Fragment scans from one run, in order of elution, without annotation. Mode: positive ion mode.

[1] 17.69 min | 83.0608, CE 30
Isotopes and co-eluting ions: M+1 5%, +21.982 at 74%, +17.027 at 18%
# tall, > 30 %
83.0609
# short, ≤ 5 %
56.0501 / 55.0549

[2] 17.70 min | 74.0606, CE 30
# tall, > 30 %
74.0606 / 56.0501 / 57.0341

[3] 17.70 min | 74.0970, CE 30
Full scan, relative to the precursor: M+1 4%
# tall, > 30 %
74.0970
# medium, 5–30 %
56.0501
# short, ≤ 5 %
57.0341 / 57.0453

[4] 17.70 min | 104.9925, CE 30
# tall, > 30 %
100.6226 / 103.0548 / 57.7685 / 62.3902 / 57.1526

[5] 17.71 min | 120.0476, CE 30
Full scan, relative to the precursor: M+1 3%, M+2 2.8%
# tall, > 30 %
120.0477
# medium, 5–30 %
96.0115 / 96.9955
# short, ≤ 5 %
102.0372 / 78.0011 / 100.0216 / 78.9851

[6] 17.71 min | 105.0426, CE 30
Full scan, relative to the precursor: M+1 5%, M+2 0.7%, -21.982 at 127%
# tall, > 30 %
79.0547 / 55.0721 / 103.0545

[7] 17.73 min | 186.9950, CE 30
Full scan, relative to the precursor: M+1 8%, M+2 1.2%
# tall, > 30 %
104.9926

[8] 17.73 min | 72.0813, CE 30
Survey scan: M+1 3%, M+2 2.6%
# tall, > 30 %
72.0814
# medium, 5–30 %
55.0549 / 57.0580
# short, ≤ 5 %
70.0657 / 56.0501

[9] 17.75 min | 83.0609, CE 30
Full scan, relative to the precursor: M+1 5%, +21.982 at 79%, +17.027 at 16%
# tall, > 30 %
83.0609
# short, ≤ 5 %
56.0501 / 55.0549

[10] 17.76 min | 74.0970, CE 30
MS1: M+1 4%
# tall, > 30 %
74.0970
# medium, 5–30 %
56.0501
# short, ≤ 5 %
57.0341 / 57.0454

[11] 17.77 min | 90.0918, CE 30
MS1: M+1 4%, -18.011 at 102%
# tall, > 30 %
72.0813 / 90.0917
# medium, 5–30 %
70.0657

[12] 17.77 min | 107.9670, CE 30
# tall, > 30 %
81.0451 / 80.0498 / 94.0185
# medium, 5–30 %
72.9959 / 53.0635

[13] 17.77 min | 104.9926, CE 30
# tall, > 30 %
79.0548 / 103.0546 / 83.8940 / 74.8955 / 61.0847 / 57.0319 / 68.0885

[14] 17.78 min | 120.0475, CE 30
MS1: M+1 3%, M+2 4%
# tall, > 30 %
120.0477
# medium, 5–30 %
96.0115 / 96.9955
# short, ≤ 5 %
102.0372 / 78.0010 / 78.9851 / 100.0216 / 110.0602 / 58.0657

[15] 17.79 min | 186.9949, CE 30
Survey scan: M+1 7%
# tall, > 30 %
104.9926

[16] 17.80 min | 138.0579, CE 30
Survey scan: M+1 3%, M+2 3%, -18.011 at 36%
# tall, > 30 %
120.0476 / 96.9955
# medium, 5–30 %
78.9851 / 120.0113 / 96.0115
# short, ≤ 5 %
138.0548 / 121.1013

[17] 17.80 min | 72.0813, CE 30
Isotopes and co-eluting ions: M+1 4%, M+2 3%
# tall, > 30 %
72.0813
# medium, 5–30 %
55.0549 / 57.0579
# short, ≤ 5 %
70.0656 / 56.0500 / 53.0392

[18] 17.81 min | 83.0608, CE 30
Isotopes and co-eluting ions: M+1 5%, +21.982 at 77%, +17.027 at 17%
# tall, > 30 %
83.0609
# short, ≤ 5 %
56.0502 / 55.0549

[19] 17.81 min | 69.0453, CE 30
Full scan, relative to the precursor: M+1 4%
# tall, > 30 %
69.0454

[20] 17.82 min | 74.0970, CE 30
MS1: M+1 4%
# tall, > 30 %
74.0970
# medium, 5–30 %
56.0501
# short, ≤ 5 %
57.0341

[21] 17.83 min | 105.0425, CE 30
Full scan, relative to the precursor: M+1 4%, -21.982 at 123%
# tall, > 30 %
71.6231 / 54.6150 / 50.1499 / 50.2045 / 72.0478 / 50.4330 / 54.1604

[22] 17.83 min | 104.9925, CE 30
# tall, > 30 %
89.5553 / 76.3332 / 99.7394 / 50.6105 / 70.3038 / 68.8522 / 75.5501 / 93.0404

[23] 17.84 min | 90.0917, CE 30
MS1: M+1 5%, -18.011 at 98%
# tall, > 30 %
72.0813 / 90.0918
# medium, 5–30 %
70.0657

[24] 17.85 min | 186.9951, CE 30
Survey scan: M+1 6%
# tall, > 30 %
104.9926

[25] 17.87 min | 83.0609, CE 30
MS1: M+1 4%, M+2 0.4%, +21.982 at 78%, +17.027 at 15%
# tall, > 30 %
83.0609
# short, ≤ 5 %
56.0501 / 55.0549

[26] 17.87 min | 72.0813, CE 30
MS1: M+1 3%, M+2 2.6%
# tall, > 30 %
72.0814
# medium, 5–30 %
55.0549 / 57.0579
# short, ≤ 5 %
70.0657 / 56.0501 / 53.0393

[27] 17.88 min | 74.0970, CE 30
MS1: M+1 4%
# tall, > 30 %
74.0971
# medium, 5–30 %
56.0502
# short, ≤ 5 %
57.0341 / 57.0454

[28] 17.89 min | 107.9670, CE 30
# tall, > 30 %
81.0452 / 80.0499
# medium, 5–30 %
53.0393 / 88.0043 / 100.9920 / 71.9805

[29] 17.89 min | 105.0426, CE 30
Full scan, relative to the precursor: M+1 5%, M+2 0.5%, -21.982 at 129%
# tall, > 30 %
79.0547 / 61.0849 / 103.0544 / 105.0446 / 64.0373 / 98.1158

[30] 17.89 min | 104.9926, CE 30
# tall, > 30 %
83.9227

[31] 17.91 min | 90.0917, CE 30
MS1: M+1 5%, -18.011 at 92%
# tall, > 30 %
72.0813 / 90.0918
# medium, 5–30 %
70.0657

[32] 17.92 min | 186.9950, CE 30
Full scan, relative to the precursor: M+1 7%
# tall, > 30 %
104.9926

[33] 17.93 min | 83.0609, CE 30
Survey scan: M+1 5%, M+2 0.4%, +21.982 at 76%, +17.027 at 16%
# tall, > 30 %
83.0609
# short, ≤ 5 %
56.0501 / 55.0549

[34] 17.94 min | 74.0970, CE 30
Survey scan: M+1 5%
# tall, > 30 %
74.0970
# medium, 5–30 %
56.0501
# short, ≤ 5 %
57.0341

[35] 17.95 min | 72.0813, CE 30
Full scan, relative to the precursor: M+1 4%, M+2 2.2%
# tall, > 30 %
72.0814
# medium, 5–30 %
55.0549 / 57.0579
# short, ≤ 5 %
70.0657 / 56.0501 / 53.0393

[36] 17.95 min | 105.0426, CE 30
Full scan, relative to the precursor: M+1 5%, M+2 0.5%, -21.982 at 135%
# tall, > 30 %
65.1534 / 59.2085 / 102.6749 / 54.3858 / 95.1317

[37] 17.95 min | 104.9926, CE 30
# tall, > 30 %
61.0848 / 65.9640 / 58.0660 / 88.0113

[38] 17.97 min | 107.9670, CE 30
# tall, > 30 %
81.0453 / 80.0501
# medium, 5–30 %
100.8508 / 81.9164

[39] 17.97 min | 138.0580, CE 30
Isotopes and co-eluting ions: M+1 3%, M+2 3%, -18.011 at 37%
# tall, > 30 %
120.0477 / 96.9955
# medium, 5–30 %
78.9851 / 96.0115 / 120.0112
# short, ≤ 5 %
138.0547 / 121.1015 / 138.0583

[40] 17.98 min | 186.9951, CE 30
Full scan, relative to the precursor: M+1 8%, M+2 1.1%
# tall, > 30 %
104.9926

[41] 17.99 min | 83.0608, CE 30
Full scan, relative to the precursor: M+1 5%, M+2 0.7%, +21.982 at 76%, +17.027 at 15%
# tall, > 30 %
83.0609
# short, ≤ 5 %
56.0501 / 55.0548

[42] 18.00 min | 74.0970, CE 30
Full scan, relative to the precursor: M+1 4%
# tall, > 30 %
74.0970
# medium, 5–30 %
56.0501
# short, ≤ 5 %
57.0341 / 57.0454

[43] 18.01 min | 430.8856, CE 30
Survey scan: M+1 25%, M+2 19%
# tall, > 30 %
430.8856
# medium, 5–30 %
412.8747 / 288.7603 / 300.0609 / 294.3096 / 232.0944 / 134.0435 / 50.0001 / 76.9290 / 60.8970

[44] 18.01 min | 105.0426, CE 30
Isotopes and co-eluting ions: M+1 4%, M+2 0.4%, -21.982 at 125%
# tall, > 30 %
82.9942 / 79.0545 / 103.0170 / 56.0051 / 88.9236 / 101.0661 / 53.0008

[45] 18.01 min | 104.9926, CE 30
# tall, > 30 %
103.0545 / 93.7671 / 80.7742 / 72.6646 / 79.1965 / 55.7505 / 60.8412 / 94.6905

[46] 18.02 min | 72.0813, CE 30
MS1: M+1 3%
# tall, > 30 %
72.0813
# medium, 5–30 %
55.0549 / 57.0579
# short, ≤ 5 %
70.0656 / 56.0502 / 53.0392

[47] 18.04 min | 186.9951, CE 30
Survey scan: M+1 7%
# tall, > 30 %
104.9926

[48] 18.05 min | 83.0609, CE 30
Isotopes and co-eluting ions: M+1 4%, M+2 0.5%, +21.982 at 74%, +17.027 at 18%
# tall, > 30 %
83.0609
# short, ≤ 5 %
56.0501 / 55.0548

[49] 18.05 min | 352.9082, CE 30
# tall, > 30 %
352.9083 / 271.2464
# medium, 5–30 %
344.3950 / 314.2533 / 54.9059

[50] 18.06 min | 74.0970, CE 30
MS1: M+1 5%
# tall, > 30 %
74.0970
# medium, 5–30 %
56.0501
# short, ≤ 5 %
57.0341

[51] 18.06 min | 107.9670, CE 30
# tall, > 30 %
81.0452 / 80.0499 / 53.0394 / 67.0547 / 67.0419 / 73.0579
# medium, 5–30 %
75.0196 / 80.0264

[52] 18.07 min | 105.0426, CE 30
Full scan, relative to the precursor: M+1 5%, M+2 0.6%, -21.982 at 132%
# tall, > 30 %
83.1060 / 53.0516

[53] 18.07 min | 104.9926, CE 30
# tall, > 30 %
61.9345 / 79.0546 / 98.0338 / 85.8907 / 67.9831

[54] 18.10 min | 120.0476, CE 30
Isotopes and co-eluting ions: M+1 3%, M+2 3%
# tall, > 30 %
120.0477
# medium, 5–30 %
96.0115 / 96.9955
# short, ≤ 5 %
102.0372 / 78.0010 / 78.9851 / 100.0218 / 110.0603 / 102.0918

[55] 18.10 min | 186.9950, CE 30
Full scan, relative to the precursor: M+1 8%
# tall, > 30 %
104.9926

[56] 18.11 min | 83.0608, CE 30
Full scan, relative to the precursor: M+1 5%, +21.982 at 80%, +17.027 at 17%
# tall, > 30 %
83.0609
# short, ≤ 5 %
56.0501 / 55.0549

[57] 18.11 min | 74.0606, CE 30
# tall, > 30 %
56.0501 / 74.0606 / 57.0341

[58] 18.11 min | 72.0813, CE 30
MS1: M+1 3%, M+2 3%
# tall, > 30 %
72.0814
# medium, 5–30 %
55.0549 / 57.0580
# short, ≤ 5 %
70.0656 / 56.0501 / 53.0392

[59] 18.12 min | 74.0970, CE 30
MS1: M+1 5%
# tall, > 30 %
74.0970
# medium, 5–30 %
56.0501
# short, ≤ 5 %
57.0341 / 57.0454

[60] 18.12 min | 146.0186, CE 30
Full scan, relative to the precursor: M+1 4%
# tall, > 30 %
57.0341 / 87.0444 / 128.0703 / 86.0604 / 121.9659
# medium, 5–30 %
85.8898 / 56.0501

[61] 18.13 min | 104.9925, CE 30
# tall, > 30 %
79.0546 / 72.8858

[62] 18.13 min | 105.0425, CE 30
# tall, > 30 %
63.9060 / 61.0849

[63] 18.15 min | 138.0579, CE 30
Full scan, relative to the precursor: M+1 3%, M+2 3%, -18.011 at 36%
# tall, > 30 %
120.0477 / 96.9955
# medium, 5–30 %
78.9851 / 120.0111 / 138.0550
# short, ≤ 5 %
96.0115 / 121.1013

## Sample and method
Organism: Mus musculus
Acquired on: Thermo Q Exactive HF-X Orbitrap
Study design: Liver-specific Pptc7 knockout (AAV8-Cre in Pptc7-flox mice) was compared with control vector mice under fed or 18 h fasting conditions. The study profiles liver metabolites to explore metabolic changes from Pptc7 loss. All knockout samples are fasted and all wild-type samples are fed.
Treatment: fed (control)
Method: HILIC positive mode
Extract: acetonitrile/methanol/water 4/4/2
Genotype: wild type
Material: Liver
Study: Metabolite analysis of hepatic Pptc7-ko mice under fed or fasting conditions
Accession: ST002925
